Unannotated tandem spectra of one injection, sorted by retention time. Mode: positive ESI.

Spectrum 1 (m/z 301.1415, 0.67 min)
52.0452 [589]
77.9370 [544]
110.9908 [859]
145.1024 [659]
158.9684 [658]
255.1562 [1059]
301.1389 [10000]

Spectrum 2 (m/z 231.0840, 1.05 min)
63.0618 [243]
85.8901 [235]
133.1006 [244]
136.0143 [257]
136.1226 [258]
143.0853 [258]
157.1017 [511]
161.0950 [502]
171.1173 [654]
175.0761 [441]
177.1372 [294]
181.8786 [248]
185.1334 [439]
186.9864 [246]
189.0903 [389]
189.1268 [269]
203.1077 [441]
203.1436 [250]
213.0907 [596]
213.1291 [544]
216.0925 [271]
231.0837 [10000]

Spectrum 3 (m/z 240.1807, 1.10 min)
51.0279 [3928]
64.0879 [4379]
73.9536 [4676]
75.9897 [5194]
89.0595 [10000]
103.0391 [5588]
162.0550 [5359]
185.0943 [5125]
194.0802 [5763]
194.1187 [5035]
222.1494 [8504]

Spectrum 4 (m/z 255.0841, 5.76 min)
58.8992 [394]
69.9392 [401]
93.9424 [408]
99.9119 [397]
111.0802 [647]
125.0594 [684]
130.1590 [734]
138.0912 [413]
149.0968 [712]
161.8224 [444]
177.0905 [682]
195.1015 [791]
196.2148 [502]
203.8158 [471]
209.0954 [432]
211.2619 [454]
219.1009 [469]
237.0925 [477]
237.1117 [443]
237.1319 [840]
255.0833 [10000]

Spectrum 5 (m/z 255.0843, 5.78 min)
59.9229 [437]
80.0896 [477]
103.0222 [423]
111.0803 [988]
112.0831 [654]
130.1585 [1083]
138.0914 [473]
139.0755 [453]
139.0943 [502]
157.1002 [503]
162.9689 [456]
170.8509 [432]
173.0948 [525]
177.0900 [729]
191.1067 [797]
195.1173 [496]
201.0916 [656]
222.8297 [496]
227.1075 [450]
237.1306 [884]
245.9455 [475]
255.0832 [10000]

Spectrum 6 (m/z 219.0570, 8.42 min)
159.0205 [2798]
219.0569 [10000]

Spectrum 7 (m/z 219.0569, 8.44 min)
159.0207 [2656]
219.0571 [10000]

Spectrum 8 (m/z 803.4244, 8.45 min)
83.9802 [163]
124.9313 [161]
150.9053 [160]
255.8210 [157]
311.1461 [161]
319.0868 [157]
337.7396 [202]
344.0635 [173]
551.8454 [175]
593.5593 [188]
745.4150 [2325]
746.4216 [634]
796.0313 [205]
803.4239 [10000]

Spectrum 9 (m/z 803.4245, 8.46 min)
54.0541 [103]
54.9615 [112]
56.9473 [116]
75.9551 [123]
105.8824 [139]
132.8927 [119]
136.8230 [121]
144.0766 [134]
167.9042 [116]
275.1196 [146]
376.8774 [125]
427.3559 [127]
464.6679 [226]
513.2564 [139]
684.2869 [118]
745.4175 [2122]
746.4212 [734]
803.4238 [10000]

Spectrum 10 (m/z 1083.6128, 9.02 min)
52.0197 [277]
72.0442 [273]
81.1127 [270]
82.9361 [309]
255.1635 [304]
286.0800 [322]
301.3222 [283]
347.7644 [278]
386.9008 [290]
630.6118 [279]
698.6849 [312]
772.0205 [292]
971.9638 [328]
977.5090 [300]
1063.4197 [297]
1083.6119 [10000]

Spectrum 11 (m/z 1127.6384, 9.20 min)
52.8987 [349]
64.9606 [389]
73.8915 [375]
81.9047 [391]
88.0843 [381]
134.8526 [463]
152.1096 [358]
207.0343 [393]
309.3239 [433]
676.8890 [410]
681.3699 [413]
731.9838 [393]
816.2708 [432]
935.6953 [612]
1012.9914 [431]
1090.7068 [485]
1101.0095 [426]
1127.6376 [10000]

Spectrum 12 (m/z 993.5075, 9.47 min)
93.9702 [265]
203.2427 [280]
219.2393 [309]
222.9315 [246]
286.2305 [311]
322.9680 [271]
344.4077 [319]
345.1515 [524]
438.3933 [273]
586.4637 [284]
614.3568 [287]
787.0587 [311]
838.4117 [289]
901.4675 [275]
935.5043 [3350]
936.5082 [1602]
951.3108 [287]
993.5096 [10000]

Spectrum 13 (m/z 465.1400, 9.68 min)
347.1085 [243]
365.1208 [4785]
377.0796 [215]
465.1358 [10000]

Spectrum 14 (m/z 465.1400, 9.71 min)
84.1089 [265]
120.8788 [250]
122.0535 [317]
146.0945 [299]
149.8928 [278]
149.9884 [249]
152.8387 [306]
210.8945 [276]
237.7601 [333]
254.8025 [254]
280.2946 [262]
281.3401 [284]
289.7075 [301]
311.1378 [266]
357.9842 [335]
365.1203 [4301]
426.7295 [271]
447.2371 [548]
465.1354 [10000]

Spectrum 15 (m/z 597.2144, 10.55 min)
157.0839 [476]
227.0891 [1443]
245.0630 [462]
273.0961 [459]
365.1208 [10000]
391.1366 [2124]
393.1521 [470]
435.1257 [2781]
481.1315 [6924]
556.7783 [451]
597.2156 [6343]

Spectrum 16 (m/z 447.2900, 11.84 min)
446.2387 [54]
446.2802 [2235]
447.2920 [10000]

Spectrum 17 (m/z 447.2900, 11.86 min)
446.2806 [2079]
447.2923 [10000]

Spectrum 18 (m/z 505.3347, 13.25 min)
504.3227 [2056]
505.3354 [10000]

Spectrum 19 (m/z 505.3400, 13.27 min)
504.3224 [2383]
505.3343 [10000]

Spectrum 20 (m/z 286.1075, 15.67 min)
216.1368 [715]
268.0965 [4888]
268.1718 [544]
271.1086 [231]
286.1056 [10000]

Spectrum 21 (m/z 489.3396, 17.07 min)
446.2813 [53]
489.3392 [10000]

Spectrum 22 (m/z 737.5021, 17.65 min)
737.5018 [10000]

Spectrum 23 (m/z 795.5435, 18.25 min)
373.0898 [70]
795.5440 [10000]

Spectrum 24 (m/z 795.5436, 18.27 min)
149.0226 [52]
795.5438 [10000]

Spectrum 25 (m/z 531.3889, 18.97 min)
149.0236 [10000]
149.0957 [4382]
201.1276 [4221]

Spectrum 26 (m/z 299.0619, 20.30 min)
81.0697 [4979]
83.0857 [7676]
95.0855 [9842]
97.1011 [6929]
109.1009 [8506]
111.1169 [4290]
121.1013 [4205]
123.1167 [10000]
133.0679 [4573]
137.1328 [5178]
145.1012 [5054]
159.1172 [8863]
173.0978 [4531]
183.1168 [4068]
187.1122 [5685]
197.1330 [5739]
211.1489 [4336]
225.1631 [4593]
239.1798 [3944]
253.1963 [4048]
281.1889 [9195]
281.2281 [4353]

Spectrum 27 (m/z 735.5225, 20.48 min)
316.9492 [50]
735.5229 [10000]

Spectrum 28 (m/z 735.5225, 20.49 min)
735.5230 [10000]

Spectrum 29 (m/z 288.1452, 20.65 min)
91.0571 [1258]
105.0751 [601]
137.1308 [690]
152.8437 [679]
154.8105 [648]
173.0266 [2526]
175.0423 [10000]
187.0424 [6158]
189.0579 [5656]
191.0374 [7820]
193.0527 [9310]
205.0530 [1212]
207.0322 [1123]
207.0682 [1397]
209.0479 [7355]
216.0686 [963]
227.1995 [725]
249.0985 [630]
263.9988 [993]
270.1936 [956]
273.1261 [647]
288.1424 [4449]

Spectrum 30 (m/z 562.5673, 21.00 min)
253.2641 [2817]
254.2476 [1089]
281.2953 [10000]
282.2779 [4160]
283.2827 [403]
309.3265 [2297]
310.3085 [1061]
562.5670 [5254]

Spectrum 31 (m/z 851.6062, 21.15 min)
851.6062 [10000]

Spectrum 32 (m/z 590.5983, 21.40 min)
281.2952 [10000]
282.2764 [3325]
282.2997 [995]
283.2826 [790]
309.3265 [9395]
310.3064 [3611]
310.3358 [524]
311.3131 [720]
590.5981 [4758]

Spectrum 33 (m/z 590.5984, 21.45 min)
281.2952 [10000]
282.2762 [3367]
282.2998 [1097]
283.2817 [660]
309.3264 [9277]
310.3061 [3433]
310.3359 [607]
311.3127 [883]
590.5979 [4458]

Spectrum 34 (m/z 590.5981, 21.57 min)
281.2953 [10000]
282.2762 [3247]
282.2999 [1176]
283.2824 [677]
309.3266 [9023]
310.3064 [3406]
310.3358 [551]
311.3132 [875]
590.5983 [4587]

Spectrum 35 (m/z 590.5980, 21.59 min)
281.2953 [10000]
282.2763 [3262]
282.2998 [1054]
283.2821 [632]
309.3266 [8838]
310.3063 [3401]
310.3359 [513]
311.3135 [695]
590.5981 [4727]

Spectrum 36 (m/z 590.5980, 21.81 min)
281.2952 [10000]
282.2778 [3501]
309.3264 [8677]
310.3083 [3652]
590.5981 [5469]

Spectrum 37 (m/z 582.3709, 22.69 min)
77.8848 [686]
86.1071 [651]
184.9632 [649]
200.0036 [644]
200.9026 [703]
215.8858 [651]
219.1721 [737]
235.2834 [642]
262.1400 [1033]
266.3352 [1068]
287.2632 [759]
313.9768 [672]
327.0775 [5464]
330.1335 [695]
335.7156 [714]
348.2474 [754]
373.1711 [718]
378.1980 [1024]
397.1564 [9321]
467.2339 [10000]
482.8867 [684]
537.3123 [4399]

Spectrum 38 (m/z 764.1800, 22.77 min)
73.0464 [875]
91.0570 [10000]
114.0730 [1046]
149.0448 [2301]
167.0551 [6602]
168.0566 [1096]
169.0515 [911]
223.0634 [1932]
225.0425 [2515]
239.0954 [1537]
285.0080 [1039]
299.0613 [4556]
300.0615 [1693]
301.0583 [2269]
344.9750 [1848]
346.9730 [1273]
355.0687 [959]
359.0279 [1257]
402.9822 [837]
418.9942 [4731]
419.9948 [3105]
420.9927 [6362]

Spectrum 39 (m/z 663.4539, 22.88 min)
383.1405 [2737]
439.2031 [7837]
495.2657 [10000]
551.3292 [654]

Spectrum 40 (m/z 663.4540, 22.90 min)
327.0795 [419]
383.1415 [2893]
439.2038 [7715]
495.2665 [10000]
496.2689 [699]
551.3279 [648]

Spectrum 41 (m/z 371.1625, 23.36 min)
77.9314 [221]
91.0573 [558]
95.0436 [218]
98.9898 [236]
100.9301 [225]
113.1342 [228]
114.8392 [238]
184.9683 [279]
285.0111 [435]
291.1595 [1312]
301.8498 [358]
309.9721 [215]
329.0894 [390]
329.1949 [995]
371.1638 [10000]

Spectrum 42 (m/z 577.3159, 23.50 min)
86.0963 [2325]
132.1009 [582]
218.0831 [469]
232.1543 [2563]
236.0950 [10000]
341.2415 [514]
467.2395 [403]

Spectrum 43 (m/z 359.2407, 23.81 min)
61.0111 [155]
61.0135 [154]
72.9127 [197]
83.0013 [184]
104.0042 [302]
112.0514 [156]
116.0526 [1228]
191.1915 [172]
229.7666 [268]
233.7443 [180]
258.0179 [176]
331.2815 [179]
334.3274 [185]
359.2399 [10000]

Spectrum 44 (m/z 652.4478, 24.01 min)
57.9372 [450]
70.9433 [475]
105.0393 [544]
120.9517 [490]
171.8539 [819]
199.1670 [493]
294.1924 [513]
299.1154 [496]
303.9340 [558]
322.2504 [504]
339.0749 [502]
383.1420 [1353]
418.1537 [483]
439.2037 [4885]
495.2657 [10000]
551.3215 [923]
551.7446 [597]
587.6758 [506]
614.0485 [577]

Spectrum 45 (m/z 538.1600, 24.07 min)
91.0571 [3005]
149.0450 [1830]
151.0413 [565]
167.0555 [5498]
168.0547 [1271]
169.0523 [1200]
223.0624 [522]
225.0432 [887]
239.0944 [1245]
240.0954 [513]
241.0917 [726]
281.0492 [836]
283.0544 [712]
299.0619 [8428]
300.0624 [4192]
301.0595 [10000]
344.9757 [1256]
345.9765 [893]
346.9735 [3208]
359.0274 [528]
361.0261 [1500]
417.0342 [669]

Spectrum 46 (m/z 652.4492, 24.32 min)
71.0853 [453]
327.0779 [2214]
397.1562 [6255]
398.1625 [410]
467.2345 [10000]
468.2354 [672]
537.3125 [7090]
538.3151 [601]

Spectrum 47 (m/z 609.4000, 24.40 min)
71.0854 [723]
72.0883 [1141]
112.1496 [619]
125.8309 [608]
126.9469 [631]
130.9470 [625]
177.8962 [610]
251.0466 [616]
256.1762 [629]
327.0768 [3081]
328.0817 [4978]
328.8685 [623]
329.0853 [3557]
397.1562 [2112]
398.1605 [8408]
399.1620 [9146]
467.2335 [1400]
468.2385 [4792]
469.2411 [10000]
499.6984 [639]
538.3156 [673]
539.3185 [4402]

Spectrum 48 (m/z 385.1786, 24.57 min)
62.0233 [343]
67.8864 [340]
74.0846 [401]
84.0045 [352]
94.0296 [317]
162.8165 [350]
162.8575 [360]
182.0318 [378]
314.0058 [369]
315.0157 [421]
358.8477 [360]
385.1784 [10000]

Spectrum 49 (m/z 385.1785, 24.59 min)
50.9575 [329]
56.9339 [418]
60.9361 [334]
62.8895 [307]
64.0934 [345]
83.9199 [309]
93.1254 [318]
103.0669 [330]
145.8320 [527]
194.0174 [330]
203.1169 [328]
323.2842 [360]
365.1207 [333]
385.1788 [10000]

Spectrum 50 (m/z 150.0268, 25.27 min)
109.0759 [455]
121.0280 [184]
122.0316 [1281]
150.0268 [10000]

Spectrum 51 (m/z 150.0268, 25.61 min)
65.0386 [82]
109.0757 [676]
121.0285 [172]
122.0316 [1242]
150.0268 [10000]

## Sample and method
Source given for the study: environmental samples
MS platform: Q Exactive
Preparation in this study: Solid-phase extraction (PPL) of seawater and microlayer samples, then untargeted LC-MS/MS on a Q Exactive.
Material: filter
Setting: seaspray mesocosm
Extract: solid-phase extraction (PPL)
Data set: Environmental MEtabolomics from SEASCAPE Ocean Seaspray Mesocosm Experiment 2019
